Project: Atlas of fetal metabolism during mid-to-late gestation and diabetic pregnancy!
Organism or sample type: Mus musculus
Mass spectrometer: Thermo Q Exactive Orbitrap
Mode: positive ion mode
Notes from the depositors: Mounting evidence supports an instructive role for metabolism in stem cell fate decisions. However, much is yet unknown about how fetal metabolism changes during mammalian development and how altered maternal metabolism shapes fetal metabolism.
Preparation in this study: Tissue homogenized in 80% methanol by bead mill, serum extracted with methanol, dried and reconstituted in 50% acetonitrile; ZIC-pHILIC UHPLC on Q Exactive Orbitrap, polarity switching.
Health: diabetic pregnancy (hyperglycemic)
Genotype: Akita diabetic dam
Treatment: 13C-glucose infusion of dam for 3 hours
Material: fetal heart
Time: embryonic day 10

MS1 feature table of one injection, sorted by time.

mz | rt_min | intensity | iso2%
241.0483 | 8.73 | 2.5e4 | -
178.1432 | 8.73 | 1.7e4 | -
117.0739 | 8.73 | 1.6e4 | -
432.2361 | 8.73 | 1.5e4 | -
220.1170 | 8.73 | 1.4e4 | -
146.1171 | 8.73 | 1.2e4 | -
76.0761 | 8.73 | 1.2e4 | -
284.2938 | 8.73 | 1.1e4 | -
206.1018 | 8.73 | 1.1e4 | -
128.1068 | 8.73 | 9.5e3 | -
168.0286 | 8.79 | 3.5e5 | -
262.1023 | 8.79 | 2.9e5 | -
338.0845 | 8.79 | 2.8e5 | 6
204.0860 | 8.79 | 2.3e5 | 12
169.0239 | 8.79 | 1.5e5 | -
221.0761 | 8.79 | 8.8e4 | -
205.0343 | 8.79 | 7.0e4 | -
186.0503 | 8.79 | 5.6e4 | -
268.1017 | 8.79 | 5.0e4 | -
179.9817 | 8.79 | 4.1e4 | -
212.0775 | 8.79 | 3.8e4 | -
210.1062 | 8.79 | 3.7e4 | -
206.0659 | 8.79 | 3.7e4 | -
136.0965 | 8.79 | 3.2e4 | -
225.0985 | 8.79 | 3.2e4 | -
296.0966 | 8.79 | 2.9e4 | -
226.1016 | 8.79 | 2.6e4 | -
284.0966 | 8.79 | 2.4e4 | -
138.0550 | 8.79 | 2.2e4 | -
201.0506 | 8.79 | 2.1e4 | -
150.0757 | 8.79 | 1.1e4 | -
459.9007 | 8.84 | 2.8e5 | -
223.0915 | 8.84 | 1.3e5 | -
276.1544 | 8.84 | 8.3e4 | -
229.1118 | 8.84 | 8.0e4 | -
240.0023 | 8.84 | 5.7e4 | -
176.0548 | 8.84 | 5.0e4 | -
481.8828 | 8.84 | 5.0e4 | -
142.0453 | 8.84 | 4.5e4 | -
349.0529 | 8.84 | 4.4e4 | -
224.0950 | 8.84 | 4.1e4 | -
210.0603 | 8.84 | 3.8e4 | -
220.0808 | 8.84 | 3.1e4 | -
143.0231 | 8.84 | 2.7e4 | -
142.0308 | 8.84 | 2.5e4 | -
180.0497 | 8.84 | 2.4e4 | -
234.0394 | 8.84 | 2.3e4 | -
248.0866 | 8.84 | 2.1e4 | -
142.0335 | 8.84 | 1.9e4 | -
231.0257 | 8.84 | 1.7e4 | -
140.0338 | 8.84 | 1.6e4 | -
158.0443 | 8.84 | 1.4e4 | -
392.1102 | 8.84 | 1.4e4 | -
142.0158 | 8.84 | 1.1e4 | -
144.9818 | 8.90 | 1.4e5 | -
218.9835 | 8.90 | 4.3e4 | -
180.0865 | 8.90 | 3.6e4 | -
522.2011 | 8.90 | 1.3e4 | -
184.0236 | 8.95 | 2.7e5 | -
414.8823 | 8.95 | 9.8e4 | -
335.0723 | 8.95 | 8.0e4 | -
392.9132 | 8.95 | 7.7e4 | -
200.0184 | 8.95 | 4.9e4 | -
203.0060 | 8.95 | 4.4e4 | -
409.9397 | 8.95 | 4.0e4 | -
507.9166 | 8.95 | 3.9e4 | -
311.9631 | 8.95 | 3.8e4 | -
490.8900 | 8.95 | 3.3e4 | -
248.0520 | 8.95 | 2.9e4 | -
213.9870 | 8.95 | 2.7e4 | -
300.9824 | 8.95 | 2.5e4 | -
213.0150 | 8.95 | 2.5e4 | -
373.9098 | 8.95 | 2.2e4 | -
801.8464 | 8.95 | 1.9e4 | -
416.8811 | 8.95 | 1.2e4 | -
174.0869 | 8.95 | 9.3e3 | -
116.0107 | 9.01 | 3.2e5 | -
324.0577 | 9.01 | 9.6e4 | -
294.9368 | 9.01 | 9.2e4 | -
400.8991 | 9.01 | 8.1e4 | -
116.1070 | 9.01 | 6.3e4 | -
430.8601 | 9.01 | 4.7e4 | -
239.9240 | 9.01 | 4.7e4 | -
605.8932 | 9.01 | 2.5e4 | -
198.9648 | 9.01 | 2.5e4 | -
588.8663 | 9.01 | 2.3e4 | -
357.9325 | 9.01 | 2.3e4 | -
316.9599 | 9.01 | 2.2e4 | -
320.8740 | 9.01 | 1.4e4 | -
697.2141 | 9.01 | 1.2e4 | -
899.8227 | 9.01 | 1.2e4 | -
686.8430 | 9.01 | 1.1e4 | -
100.9885 | 9.01 | 9.8e3 | -
103.0616 | 9.01 | 9.8e3 | -
319.8900 | 9.06 | 4.6e4 | -
141.9476 | 9.06 | 1.8e4 | -
112.0506 | 9.06 | 1.0e4 | -
142.1222 | 9.06 | 7.4e3 | -
99.0554 | 9.06 | 7.4e3 | -
343.1012 | 9.06 | 7.3e3 | -
218.1239 | 9.11 | 4.7e4 | -
207.0050 | 9.11 | 1.5e4 | -
173.9850 | 9.11 | 1.5e4 | -
636.7566 | 9.11 | 1.4e4 | -
217.0813 | 9.11 | 1.2e4 | -
324.8452 | 9.11 | 1.0e4 | -
433.8853 | 9.17 | 3.4e5 | -
447.0659 | 9.17 | 2.4e5 | -
514.8355 | 9.17 | 8.9e4 | -
198.0966 | 9.17 | 8.3e4 | -
366.0794 | 9.17 | 5.4e4 | -
653.7841 | 9.17 | 3.2e4 | -
279.0466 | 9.17 | 2.6e4 | -
174.0392 | 9.17 | 2.6e4 | -
399.9026 | 9.17 | 2.6e4 | -
171.0396 | 9.17 | 1.9e4 | -
137.0805 | 9.17 | 1.5e4 | -
260.0521 | 9.17 | 1.4e4 | -
573.8176 | 9.17 | 1.4e4 | -
415.8833 | 9.17 | 1.3e4 | -
264.1433 | 9.17 | 1.2e4 | -
417.9252 | 9.17 | 1.1e4 | -
620.7979 | 9.17 | 1.0e4 | -
710.7881 | 9.17 | 9.7e3 | -
227.2219 | 9.17 | 8.8e3 | -
271.2258 | 9.17 | 8.7e3 | -
734.7340 | 9.17 | 7.8e3 | -
220.1769 | 9.17 | 6.5e3 | -
243.0256 | 9.22 | 9.6e4 | 22
531.8621 | 9.22 | 8.5e4 | -
336.8927 | 9.22 | 7.8e4 | -
120.9660 | 9.22 | 6.9e4 | -
249.0455 | 9.22 | 4.7e4 | -
658.7391 | 9.22 | 3.4e4 | -
161.9922 | 9.22 | 3.4e4 | -
240.1698 | 9.22 | 3.4e4 | -
629.8386 | 9.22 | 3.2e4 | -
246.0357 | 9.22 | 3.2e4 | -
284.0825 | 9.22 | 3.0e4 | -
612.8116 | 9.22 | 2.1e4 | -
229.0447 | 9.22 | 1.5e4 | -
280.0694 | 9.22 | 1.4e4 | -
727.8146 | 9.22 | 1.1e4 | -
434.8692 | 9.22 | 1.1e4 | -
498.8759 | 9.22 | 1.0e4 | -
316.9182 | 9.22 | 9.6e3 | -
129.0656 | 9.22 | 8.6e3 | -
447.3450 | 9.22 | 8.6e3 | -
438.8407 | 9.28 | 2.7e5 | -
191.0657 | 9.28 | 2.1e5 | -
261.0361 | 9.28 | 1.4e5 | -
218.9422 | 9.28 | 1.0e5 | -
267.0560 | 9.28 | 7.3e4 | -
414.8953 | 9.28 | 7.2e4 | -
264.0462 | 9.28 | 5.2e4 | -
528.8368 | 9.28 | 4.9e4 | -
263.0427 | 9.28 | 3.5e4 | -
536.8177 | 9.28 | 3.4e4 | -
278.9841 | 9.28 | 3.2e4 | -
296.0106 | 9.28 | 2.7e4 | -
337.1144 | 9.28 | 2.7e4 | -
626.8134 | 9.28 | 2.6e4 | -
172.0963 | 9.28 | 2.4e4 | -
276.0461 | 9.28 | 2.3e4 | -
279.0659 | 9.28 | 1.9e4 | -
454.8145 | 9.28 | 1.9e4 | -
654.7671 | 9.28 | 1.9e4 | -
212.1338 | 9.28 | 1.8e4 | -
285.0245 | 9.28 | 1.5e4 | -
277.0498 | 9.28 | 1.4e4 | -
422.8808 | 9.28 | 1.3e4 | -
225.0500 | 9.28 | 1.2e4 | -
370.2322 | 9.28 | 8.9e3 | -
171.0048 | 9.34 | 1.1e5 | -
184.0349 | 9.34 | 8.8e4 | -
273.0359 | 9.34 | 7.3e4 | -
90.0916 | 9.34 | 5.7e4 | -
353.9192 | 9.34 | 5.2e4 | -
174.0149 | 9.34 | 4.6e4 | -
460.8225 | 9.34 | 4.5e4 | -
188.0313 | 9.34 | 4.1e4 | -
212.1243 | 9.34 | 4.0e4 | -
192.9869 | 9.34 | 3.1e4 | -
178.0581 | 9.34 | 2.4e4 | -
212.0689 | 9.34 | 2.2e4 | -
193.1329 | 9.34 | 1.9e4 | -
248.1118 | 9.34 | 1.8e4 | -
634.7951 | 9.34 | 1.8e4 | -
484.1147 | 9.34 | 1.8e4 | -
558.7995 | 9.34 | 1.6e4 | -
226.1067 | 9.34 | 1.3e4 | -
191.0415 | 9.34 | 1.3e4 | -
732.7706 | 9.34 | 1.2e4 | -
254.0320 | 9.34 | 1.2e4 | -
201.0612 | 9.34 | 1.2e4 | -
262.1279 | 9.34 | 1.2e4 | -
219.0604 | 9.34 | 1.1e4 | -
253.1791 | 9.34 | 9.5e3 | -
204.1590 | 9.34 | 9.4e3 | -
392.2860 | 9.34 | 7.5e3 | -
